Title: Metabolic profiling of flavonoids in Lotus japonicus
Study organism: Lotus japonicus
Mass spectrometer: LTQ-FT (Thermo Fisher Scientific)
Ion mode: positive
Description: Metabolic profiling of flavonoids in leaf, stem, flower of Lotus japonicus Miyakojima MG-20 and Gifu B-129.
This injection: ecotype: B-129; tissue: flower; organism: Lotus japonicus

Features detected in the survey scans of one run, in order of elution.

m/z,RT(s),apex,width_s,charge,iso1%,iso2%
551.3433,1698,1.0e4,57,-,-,-
203.0807,1698,1.0e4,88,-,-,-
1123.7806,1698,8.6e3,162,-,-,-
405.4539,1698,7.7e3,130,-,-,-
280.9241,1698,5.5e3,51,-,-,-
811.3199,1698,4.9e3,24,-,-,-
902.2559,1700,3.7e4,12,-,-,-
757.2187,1700,3.2e4,10,-,-,-
235.1805,1700,2.7e4,35,-,-,-
772.3176,1700,2.2e4,13,-,-,-
411.1627,1700,2.0e4,16,-,-,-
378.0305,1700,1.8e4,27,-,-,-
367.5664,1700,6.5e3,19,-,-,-
406.1574,1703,3.4e4,22,-,-,-
405.4589,1703,1.5e4,146,-,-,-
294.2639,1705,2.2e4,42,-,-,-
641.1717,1707,1.9e4,15,-,-,-
405.2082,1707,1.7e4,52,-,-,-
613.3213,1707,1.1e4,47,-,-,-
428.1466,1707,8.7e3,18,-,-,-
203.5838,1707,5.3e3,10,-,-,-
260.1129,1710,3.4e4,22,-,-,-
562.3601,1710,4.9e3,19,-,-,-
786.3323,1712,1.2e4,10,-,-,-
818.9139,1712,7.5e3,15,-,-,-
306.0825,1715,1.8e4,14,-,-,-
449.1080,1715,1.2e4,9,-,-,-
573.2293,1715,1.2e4,14,-,-,-
316.5720,1715,1.1e4,9,-,-,-
405.4605,1715,1.0e4,22,-,-,-
203.7191,1715,7.9e3,17,-,-,-
203.7203,1715,7.0e3,17,-,-,-
316.5693,1715,6.2e3,9,-,-,-
374.5575,1717,2.6e4,355,-,-,-
611.1389,1717,1.3e4,14,-,-,-
224.1856,1717,1.1e4,61,-,-,-
845.2352,1719,2.8e4,21,1,40,-
305.5781,1719,2.5e4,14,2,28,-
506.1869,1719,1.4e4,12,-,-,-
210.0909,1719,9.5e3,24,-,-,-
367.2378,1719,7.2e3,81,-,-,-
405.7052,1719,5.8e3,17,-,-,-
379.0387,1722,2.7e4,28,-,-,-
540.6130,1722,1.2e4,31,-,-,-
305.1425,1722,1.1e4,28,-,-,-
511.1426,1722,7.5e3,9,-,-,-
609.2590,1722,7.5e3,26,-,-,-
203.0952,1722,7.1e3,48,-,-,-
203.0927,1722,5.8e3,33,-,-,-
505.0924,1724,3.7e4,16,-,-,-
515.1314,1724,3.6e4,10,-,-,-
789.1917,1724,3.0e4,12,-,-,-
994.2771,1724,2.9e4,12,1,62,-
377.0416,1724,2.4e4,68,-,-,-
395.0995,1724,2.2e4,12,-,-,-
535.0536,1724,1.7e4,16,-,-,-
428.1445,1724,1.4e4,9,-,-,-
534.0461,1724,1.1e4,10,-,-,-
261.1163,1724,6.0e3,19,-,-,-
420.1688,1724,6.0e3,19,-,-,-
241.0707,1727,2.9e4,14,-,-,-
500.1079,1727,2.9e4,14,-,-,-
263.0527,1727,2.5e4,9,-,-,-
420.1742,1727,2.4e4,33,-,-,-
445.1617,1727,1.9e4,9,-,-,-
374.8981,1727,1.7e4,189,3,36,-
304.0791,1727,1.3e4,10,-,-,-
210.0899,1727,1.2e4,38,-,-,-
856.2633,1727,1.0e4,16,-,-,-
551.3433,1727,9.7e3,53,-,-,-
433.6110,1727,9.7e3,19,-,-,-
210.0886,1727,9.0e3,28,-,-,-
282.0972,1727,8.6e3,14,-,-,-
304.6409,1729,3.0e4,142,2,34,-
867.1882,1729,1.6e4,9,-,-,-
216.5556,1729,1.4e4,26,-,-,-
1123.7408,1729,1.4e4,257,-,-,-
433.6073,1729,1.3e4,16,2,80,-
258.0973,1729,9.0e3,12,-,-,-
282.0948,1729,8.6e3,21,-,-,-
612.2913,1729,7.1e3,19,-,-,-
378.0296,1731,2.6e4,9,-,-,-
1051.2017,1731,2.1e4,16,-,-,-
216.5572,1731,1.8e4,29,-,-,-
1059.1963,1731,1.6e4,16,-,-,-
259.7353,1731,1.2e4,21,-,-,-
391.2846,1731,1.0e4,69,-,-,-
390.0983,1731,1.0e4,26,-,-,-
433.6016,1731,8.1e3,9,-,-,-
271.1878,1734,3.7e4,21,-,-,-
389.5971,1734,3.5e4,31,2,68,-
518.1186,1734,2.7e4,16,-,-,-
1188.5222,1734,2.1e4,29,1,98,-
1035.2300,1734,1.9e4,21,-,-,-
1154.7552,1734,1.4e4,24,-,-,-
259.7327,1734,1.2e4,33,-,-,-
252.7510,1734,5.4e3,19,-,-,-
406.2074,1736,2.1e4,9,-,-,-
376.0322,1736,2.0e4,14,-,-,-
1021.2399,1736,1.5e4,9,-,-,-
779.1657,1736,1.4e4,31,-,-,-
252.4013,1736,1.1e4,22,-,-,-
770.3018,1736,7.3e3,29,-,-,-
367.5643,1736,6.2e3,24,-,-,-
1103.6627,1738,9.6e3,9,-,-,-
207.1591,1738,9.5e3,14,-,-,-
259.7320,1738,8.3e3,12,-,-,-
641.1721,1741,3.3e4,12,-,-,-
291.0860,1741,3.1e4,12,-,-,-
294.2640,1741,2.5e4,24,-,-,-
757.0743,1741,5.0e3,17,-,-,-
252.7393,1743,2.9e4,19,3,30,-
297.5836,1743,2.0e4,17,-,-,-
404.2284,1743,1.9e4,15,-,-,-
767.7093,1743,1.5e4,29,2,57,-
758.2695,1743,1.3e4,26,-,-,-
379.1209,1743,1.1e4,24,-,-,-
259.7368,1743,1.1e4,29,-,-,-
433.1012,1743,8.8e3,29,-,-,-
767.6861,1743,7.9e3,22,-,-,-
757.3127,1743,6.1e3,26,-,-,-
1081.3253,1745,3.3e4,15,-,-,-
818.9826,1745,3.2e4,45,1,39,48
812.9918,1745,2.6e4,19,-,-,-
374.1449,1745,2.1e4,17,-,-,-
216.5567,1745,1.8e4,26,-,-,-
796.1788,1745,1.7e4,29,-,-,-
486.6556,1745,1.1e4,12,-,-,-
297.5812,1745,9.5e3,29,-,-,-
768.1976,1745,9.3e3,12,-,-,-
281.1717,1745,7.8e3,82,-,-,-
562.3616,1745,7.2e3,60,-,-,-
1124.5372,1745,6.7e3,29,-,-,-
756.6999,1745,6.6e3,12,-,-,-
260.1129,1748,2.8e4,32,-,-,-
776.1728,1748,2.1e4,26,2,72,-
388.0976,1748,1.4e4,19,-,-,-
760.2081,1748,1.4e4,29,-,-,-
756.7185,1748,1.2e4,24,-,-,-
784.1789,1748,1.1e4,17,-,-,-
272.1913,1748,1.0e4,121,-,-,-
757.2911,1748,8.9e3,24,-,-,-
1101.6283,1748,8.1e3,61,-,-,-
816.9627,1748,7.7e3,40,-,-,-
388.3434,1748,5.6e3,22,-,-,-
757.1221,1748,5.4e3,19,-,-,-
408.4947,1748,5.4e3,17,-,-,-
1189.0230,1751,2.6e4,33,1,34,-
801.1841,1751,1.2e4,17,-,-,-
757.1543,1751,1.0e4,10,-,-,-
439.1135,1753,1.5e4,19,-,-,-
811.1385,1753,1.5e4,12,-,-,-
210.0908,1753,8.2e3,26,-,-,-
781.1765,1753,6.6e3,9,-,-,-
250.2092,1755,1.1e4,12,-,-,-
422.1758,1758,7.8e3,11,-,-,-
773.2141,1760,1.9e4,15,-,-,-
561.1948,1760,1.6e4,11,-,-,-
405.7075,1760,5.5e3,77,-,-,-
203.0941,1760,4.6e3,77,-,-,-
367.5689,1760,3.7e3,27,-,-,-
765.1856,1763,3.1e4,15,-,-,-
611.1606,1763,1.6e4,15,-,-,-
421.1751,1763,1.3e4,40,-,-,-
546.1940,1763,1.2e4,16,-,-,-
405.4615,1763,1.1e4,48,-,-,-
610.1777,1763,1.1e4,21,-,-,-
210.0905,1763,1.0e4,60,-,-,-
454.6222,1763,8.8e3,37,-,-,-
277.1396,1763,8.6e3,52,-,-,-
811.3967,1763,8.2e3,26,-,-,-
281.1706,1763,7.4e3,96,-,-,-
207.1591,1763,7.2e3,25,-,-,-
818.9156,1766,7.0e3,15,-,-,-
281.1732,1766,5.4e3,27,-,-,-
1123.5247,1766,4.4e3,26,-,-,-
1155.2778,1770,3.5e4,20,1,55,-
375.2274,1770,6.2e3,22,-,-,-
1120.6861,1770,5.9e3,23,-,-,-
348.1291,1772,1.7e4,14,-,-,-
904.2901,1772,1.3e4,31,-,-,-
250.2095,1772,8.0e3,31,-,-,-
376.1394,1772,5.3e3,20,-,-,-
520.2292,1776,2.6e4,14,-,-,-
294.2641,1776,2.0e4,39,-,-,-
595.1451,1776,1.8e4,14,-,-,-
578.1849,1776,1.8e4,31,1,41,-
556.2032,1776,9.7e3,31,-,-,-
573.2187,1776,6.4e3,26,-,-,-
551.8464,1776,5.4e3,39,-,-,-
609.2584,1776,4.7e3,56,-,-,-
454.1226,1780,3.4e4,20,2,45,-
454.1557,1780,3.0e4,17,-,-,-
405.2082,1780,1.8e4,117,-,-,-
443.1260,1780,1.7e4,14,2,38,-
454.1174,1780,1.6e4,17,-,-,-
924.2172,1780,1.5e4,13,-,-,-
295.4193,1780,7.9e3,10,-,-,-
295.4219,1780,7.3e3,13,-,-,-
260.1129,1784,2.3e4,17,-,-,-
267.2359,1784,7.8e3,51,-,-,-
404.1553,1786,2.1e4,15,-,-,-
426.1372,1786,1.2e4,12,-,-,-
264.1442,1786,9.0e3,41,-,-,-
309.9979,1786,5.9e3,22,-,-,-
931.2722,1789,1.4e4,11,-,-,-
612.8193,1789,1.4e4,94,2,92,-
1443.3427,1789,8.1e3,26,-,-,-
608.1953,1789,4.7e3,22,-,-,-
1140.6561,1792,3.4e4,117,-,-,-
556.2393,1792,2.2e4,22,1,46,-
870.2672,1792,2.0e4,27,-,-,-
570.3256,1792,1.9e4,82,-,-,-
561.1946,1792,1.5e4,10,-,-,-
375.2260,1792,8.1e3,43,-,-,-
252.2172,1792,6.1e3,45,-,-,-
559.8545,1792,5.7e3,23,-,-,-
375.2306,1792,5.0e3,81,-,-,-
1139.6899,1792,4.5e3,30,-,-,-
521.2021,1795,2.7e4,16,-,-,-
232.5871,1795,1.4e4,14,-,-,-
280.9198,1795,1.1e4,101,-,-,-
405.4571,1795,9.7e3,75,-,-,-
597.1815,1795,9.6e3,62,-,-,-
821.4057,1795,9.4e3,26,-,-,-
230.1086,1795,7.4e3,14,-,-,-
1123.5448,1795,5.9e3,129,-,-,-
375.2338,1795,5.7e3,48,-,-,-
270.1402,1795,5.2e3,45,-,-,-
873.2671,1799,1.2e4,19,-,-,-
563.3450,1799,1.1e4,96,-,-,-
230.1093,1799,1.1e4,14,-,-,-
203.0953,1799,7.8e3,41,-,-,-
405.2120,1799,7.8e3,31,-,-,-
1125.6126,1799,7.4e3,55,-,-,-
551.3359,1799,6.8e3,66,-,-,-
540.1716,1802,3.7e4,32,-,-,-
414.6208,1802,2.2e4,14,-,-,-
460.2094,1802,1.5e4,11,-,-,-
414.6164,1802,1.0e4,14,-,-,-
435.1909,1802,1.0e4,32,-,-,-
570.1435,1806,3.1e4,11,-,-,-
579.1712,1806,1.2e4,47,1,50,-
562.8354,1806,1.2e4,57,-,-,-
579.1505,1806,1.0e4,18,-,-,-
275.4239,1806,3.9e3,43,-,-,-
562.3649,1806,3.6e3,37,-,-,-
294.2639,1809,2.1e4,25,-,-,-
435.1520,1809,1.7e4,14,-,-,-
409.1107,1809,1.4e4,18,-,-,-
250.2093,1809,9.9e3,36,-,-,-
435.1469,1809,8.3e3,18,-,-,-
405.7107,1809,5.3e3,55,-,-,-
379.1002,1813,3.3e4,14,-,-,-
374.1449,1813,1.5e4,14,-,-,-
305.1429,1813,1.0e4,66,-,-,-
278.5979,1813,6.9e3,38,-,-,-
229.1409,1813,5.8e3,28,-,-,-
883.2086,1817,9.2e3,23,-,-,-
224.1854,1817,6.7e3,28,-,-,-
1096.3624,1820,2.4e4,14,1,53,-
557.1876,1820,1.9e4,23,-,-,-
1079.9990,1820,1.5e4,25,2,67,-
1101.3197,1820,1.2e4,10,-,-,-
1148.4460,1820,1.2e4,25,1,73,-
278.5997,1820,1.0e4,33,-,-,-
281.0773,1820,5.0e3,25,-,-,-
370.1708,1824,2.6e4,21,-,-,-
548.1980,1824,2.4e4,15,-,-,-
1126.6451,1824,1.1e4,122,-,-,-
1123.5186,1824,5.0e3,21,-,-,-
375.1265,1827,2.4e4,15,-,-,-
421.6288,1827,1.1e4,21,-,-,-
267.2357,1827,9.8e3,15,-,-,-
1118.6812,1832,1.8e4,115,1,65,25
843.2307,1832,1.6e4,15,1,48,-
550.8413,1832,1.5e4,145,-,-,-
1141.6582,1832,1.3e4,105,-,-,-
865.2123,1832,1.3e4,22,-,-,-
405.4597,1832,1.1e4,32,-,-,-
207.1591,1832,1.1e4,25,-,-,-
1102.6590,1835,3.0e4,143,1,38,-
304.6410,1835,2.5e4,101,-,-,-
1146.7551,1835,2.4e4,29,1,66,-
374.8995,1835,1.6e4,98,-,-,-
651.2504,1835,7.7e3,39,-,-,-
1139.6088,1835,7.7e3,22,-,-,-
821.4064,1835,6.4e3,15,-,-,-
551.3338,1835,6.1e3,19,-,-,-
569.8314,1835,6.0e3,53,-,-,-
263.1490,1839,2.2e4,12,-,-,-
236.1839,1839,8.4e3,59,-,-,-
561.8615,1839,7.6e3,48,-,-,-
1090.3753,1842,3.0e4,33,-,-,-
817.9887,1842,2.0e4,17,-,-,-
224.1854,1842,9.6e3,36,-,-,-
816.9623,1842,7.4e3,30,-,-,-
1221.7113,1844,2.2e4,20,-,-,-
815.9920,1844,2.0e4,60,-,-,-
820.9793,1844,1.6e4,51,-,-,-
1101.6292,1844,8.5e3,24,-,-,-
981.1332,1844,8.2e3,20,-,-,-
481.0639,1844,8.1e3,18,-,-,-
492.5892,1844,8.0e3,43,-,-,-
492.5837,1844,7.5e3,13,-,-,-
1126.5267,1844,5.4e3,23,-,-,-
260.1129,1846,2.6e4,16,-,-,-
481.1170,1846,2.5e4,20,-,-,-
481.0731,1846,2.2e4,20,-,-,-
1461.7621,1846,1.5e4,7,-,-,-
481.1246,1846,1.1e4,25,-,-,-
1023.1021,1849,3.3e4,52,-,-,-
478.9867,1849,1.1e4,18,-,-,-
241.0547,1849,1.0e4,16,-,-,-
380.0271,1849,1.0e4,25,-,-,-
480.9835,1849,6.9e3,16,-,-,-
490.3272,1849,5.4e3,20,-,-,-
1221.1544,1849,5.0e3,11,-,-,-
588.1929,1851,2.6e4,13,-,-,-
483.0936,1851,1.7e4,20,-,-,-
481.1329,1851,4.8e3,11,-,-,-
500.0714,1853,3.6e4,33,-,-,-
1460.2535,1853,1.7e4,16,2,156,-
251.5397,1853,1.3e4,39,-,-,-
985.1441,1855,2.8e4,28,1,44,-
984.1407,1855,2.7e4,51,-,-,-
294.2639,1855,2.7e4,33,-,-,-
479.0819,1855,1.2e4,25,-,-,-
490.3321,1855,1.2e4,45,-,-,-
490.0820,1855,1.2e4,43,-,-,-
983.1170,1855,1.0e4,31,-,-,-
327.7274,1855,8.8e3,43,-,-,-
551.3433,1855,7.5e3,29,-,-,-
480.5938,1855,6.9e3,20,-,-,-
661.0408,1858,1.8e4,20,-,-,-
740.0980,1858,1.4e4,34,2,55,-
251.5408,1858,1.2e4,35,-,-,-
980.6311,1858,1.1e4,45,-,-,-
982.1715,1858,9.8e3,36,-,-,-
813.9942,1858,8.9e3,14,-,-,-
481.1416,1858,6.6e3,29,-,-,-
1089.3715,1860,3.7e4,35,-,-,-
757.2189,1860,2.7e4,14,-,-,-
503.0715,1860,2.3e4,43,-,-,-
1026.1025,1860,1.5e4,16,1,87,-
519.0540,1860,1.5e4,27,-,-,-
492.0816,1860,1.4e4,30,-,-,-
1109.6637,1860,1.2e4,20,-,-,-
810.3716,1860,1.2e4,11,2,82,-
327.7212,1860,1.1e4,36,-,-,-
370.3110,1860,7.4e3,22,-,-,-
1075.2572,1862,3.1e4,11,-,-,-
260.1128,1862,2.2e4,9,-,-,-
363.6047,1862,2.0e4,9,-,-,-
433.1131,1862,1.9e4,7,-,-,-
1103.2160,1862,1.4e4,14,-,-,-
405.4592,1862,1.1e4,16,-,-,-
224.1856,1862,1.1e4,41,-,-,-
363.6018,1862,1.0e4,9,-,-,-
294.2638,1864,2.4e4,16,-,-,-
251.5405,1864,7.0e3,48,-,-,-
281.1724,1864,4.8e3,74,-,-,-
1025.0985,1867,1.6e4,31,-,-,-
1222.2126,1867,1.3e4,18,-,-,-
1291.0069,1867,9.9e3,25,-,-,-
370.0601,1867,8.0e3,14,-,-,-
492.0921,1869,1.4e4,22,-,-,-
301.0523,1869,7.6e3,20,-,-,-
379.0387,1871,2.9e4,124,-,-,-
1441.2802,1871,1.6e4,16,1,92,-
1496.2108,1871,7.3e3,9,-,-,-
482.9812,1871,6.6e3,18,-,-,-
481.0522,1871,6.5e3,45,-,-,-
481.0565,1871,6.0e3,18,-,-,-
481.0418,1871,4.6e3,11,-,-,-
482.1126,1873,1.7e4,25,-,-,-
481.1267,1873,1.1e4,31,-,-,-
382.0297,1876,1.0e4,13,-,-,-
643.1366,1876,8.4e3,16,-,-,-
367.2295,1876,6.7e3,82,-,-,-
1461.2566,1880,2.0e4,20,-,-,-
482.1201,1880,9.3e3,22,-,-,-
241.0539,1880,8.3e3,36,-,-,-
481.1325,1880,6.4e3,20,-,-,-
249.2037,1882,1.3e4,27,-,-,-
240.5420,1882,6.1e3,18,-,-,-
294.2638,1885,1.9e4,13,-,-,-
551.3420,1885,1.0e4,21,-,-,-
481.0651,1885,8.0e3,16,-,-,-
1101.6287,1885,6.4e3,46,-,-,-
370.0594,1885,5.5e3,16,-,-,-
812.9908,1887,3.5e4,20,-,-,-
306.0827,1889,3.4e4,16,-,-,-
1045.1934,1889,2.7e4,14,2,75,-
817.9892,1889,2.3e4,18,-,-,-
1285.7417,1889,2.0e4,11,-,-,-
1113.1931,1889,1.7e4,21,1,52,-
1286.2435,1889,1.2e4,9,-,-,-
1153.1658,1889,1.2e4,14,-,-,-
1119.6821,1889,9.5e3,14,-,-,-
